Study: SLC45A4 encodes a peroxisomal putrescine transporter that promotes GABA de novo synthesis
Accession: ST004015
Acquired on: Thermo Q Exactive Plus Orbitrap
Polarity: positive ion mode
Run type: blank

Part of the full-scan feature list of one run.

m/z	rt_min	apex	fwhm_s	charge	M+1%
444.379	8.30	1.3e5	112	-	-
296.957	8.31	3.1e4	10	-	-
401.207	8.33	1.5e5	108	-	-
180.109	8.35	3.5e4	23	-	-
328.977	8.36	4.1e4	87	-	-
302.243	8.41	3.6e4	68	-	-
344.227	8.42	3.3e4	159	-	-
103.087	8.42	3.2e4	284	-	-
86.097	8.43	6.4e4	103	-	-
388.253	8.44	2.9e4	14	-	-
402.210	8.46	4.0e4	93	-	-
207.081	8.46	5.5e4	15	-	-
119.126	8.47	3.1e4	134	-	-
155.982	8.48	3.5e4	97	-	-
340.004	8.51	3.7e4	67	-	-
141.066	8.51	2.9e4	39	-	-
359.991	8.58	3.2e4	42	-	-
152.071	8.58	3.1e4	60	-	-
358.012	8.60	3.0e4	56	-	-
328.000	8.61	2.9e4	59	-	-
382.014	8.68	5.6e4	60	-	-
441.981	8.68	3.7e4	57	-	-
311.020	8.69	1.4e5	66	-	-
73.077	8.70	4.0e4	137	-	-
223.041	8.71	1.6e5	65	1	25
325.036	8.71	3.7e4	54	-	-
324.041	8.71	4.6e4	57	-	-
326.021	8.71	4.5e4	60	-	-
311.038	8.72	4.6e4	52	-	-
325.143	8.72	3.0e4	19	-	-
313.000	8.73	5.4e4	100	-	-
164.067	8.73	3.0e4	7	-	-
282.013	8.74	1.0e5	59	-	-
342.034	8.74	3.6e4	46	-	-
148.060	8.74	5.3e4	7	-	-
345.993	8.74	3.9e4	61	-	-
178.035	8.74	2.9e4	3	-	-
266.052	8.75	4.7e4	53	-	-
312.022	8.75	4.5e4	57	-	-
426.004	8.76	3.9e4	55	-	-
267.031	8.77	5.9e4	63	-	-
308.063	8.77	3.7e4	48	-	-
225.039	8.77	5.1e4	60	-	-
313.018	8.77	4.4e4	60	-	-
209.078	8.77	3.3e4	13	-	-
284.010	8.80	4.0e4	62	-	-
265.051	8.81	1.4e5	57	-	-
424.024	8.81	6.7e4	57	-	-
344.013	8.81	5.0e4	54	-	-
282.031	8.81	4.8e4	62	-	-
202.994	8.81	2.9e4	58	-	-
125.025	8.81	1.1e5	59	-	-
166.048	8.81	7.0e4	4	-	-
172.112	8.81	3.0e4	3	-	-
143.036	8.82	4.9e4	55	-	-
82.998	8.82	4.2e4	60	-	-
207.078	8.83	1.7e5	62	-	-
307.062	8.84	1.2e5	49	-	-
310.043	8.85	4.8e4	50	-	-
309.059	8.85	3.4e4	49	-	-
122.547	8.85	2.9e4	5	-	-
267.049	8.89	5.1e4	52	-	-
141.051	8.90	3.6e4	54	-	-
351.019	8.90	3.1e4	39	-	-
309.041	8.91	1.5e5	55	-	-
211.012	8.91	5.4e4	18	-	-
240.065	8.91	3.2e4	49	-	-
178.035	8.91	3.1e4	232	-	-
168.052	8.92	1.5e5	66	-	-
189.018	8.94	3.4e4	113	-	-
140.986	8.94	5.6e4	17	-	-
126.103	8.95	3.1e4	14	-	-
244.066	8.95	1.3e5	54	-	-
283.992	8.96	4.6e4	62	-	-
186.049	8.96	4.2e4	44	-	-
184.061	8.97	6.5e4	48	-	-
203.056	8.99	5.5e4	48	-	-
144.032	9.00	5.7e4	57	-	-
279.919	9.00	3.3e4	26	-	-
123.040	9.01	4.4e4	60	-	-
365.018	9.04	3.2e4	47	-	-
185.049	9.06	6.9e4	48	-	-
133.134	9.08	8.1e4	202	-	-
202.027	9.09	3.2e4	41	-	-
165.001	9.10	5.6e4	79	-	-
306.028	9.10	7.3e4	55	-	-
208.025	9.11	9.7e4	272	-	-
143.018	9.11	4.7e4	56	-	-
225.021	9.12	4.0e4	101	-	-
112.979	9.12	3.5e4	78	-	-
185.059	9.12	8.1e4	56	-	-
228.072	9.12	4.5e4	49	-	-
124.097	9.14	3.0e4	152	-	-
204.053	9.16	7.2e4	54	-	-
265.177	9.16	4.7e4	82	-	-
224.088	9.16	4.4e4	49	-	-
182.077	9.16	3.3e4	48	-	-
350.018	9.17	7.7e4	53	-	-
166.048	9.17	6.9e4	30	-	-
200.004	9.17	3.4e4	18	-	-
